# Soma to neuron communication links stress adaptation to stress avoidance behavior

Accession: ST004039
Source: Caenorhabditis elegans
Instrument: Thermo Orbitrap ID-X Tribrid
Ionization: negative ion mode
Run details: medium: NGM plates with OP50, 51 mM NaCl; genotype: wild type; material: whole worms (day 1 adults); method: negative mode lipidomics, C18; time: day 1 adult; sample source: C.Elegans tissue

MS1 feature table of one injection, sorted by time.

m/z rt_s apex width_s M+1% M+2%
499.254 1015 5.3e4 23 - -
515.249 1015 5.3e4 29 - -
453.234 1015 5.2e4 26 - -
455.265 1015 5.1e4 26 - -
746.570 1017 3.5e5 8 41 -
972.695 1017 3.1e5 6 70 -
893.667 1017 3.0e5 6 - -
866.648 1017 2.1e5 6 - -
664.588 1017 1.1e5 6 - -
694.526 1017 1.1e5 12 - -
507.244 1017 6.0e4 20 - -
415.161 1017 4.8e4 15 - -
457.317 1017 4.7e4 15 - -
315.217 1017 4.6e4 12 - -
798.562 1018 2.1e5 8 48 -
794.608 1018 2.0e5 6 - -
989.713 1018 9.0e4 9 - -
397.223 1018 5.7e4 18 - -
331.212 1018 4.6e4 15 - -
376.169 1018 4.5e4 24 - -
613.504 1020 1.4e5 6 - -
924.668 1020 7.2e4 6 - -
389.290 1020 6.2e4 32 - -
920.596 1020 4.8e4 6 - -
838.593 1021 4.1e5 8 44 -
583.567 1021 3.9e5 6 35 -
655.507 1021 1.5e5 8 - -
314.010 1021 6.2e4 14 - -
773.617 1023 4.7e5 8 49 -
757.618 1023 2.8e5 6 - -
798.600 1023 1.4e5 8 - -
995.726 1023 1.2e5 8 - -
846.658 1024 1.2e5 8 49 -
337.236 1024 7.5e4 15 - -
274.137 1024 6.4e4 17 - -
714.625 1026 4.4e5 6 50 -
941.693 1026 1.0e5 6 - -
365.267 1026 1.0e5 15 - -
423.420 1028 4.2e5 6 30 -
670.599 1028 4.2e5 6 53 -
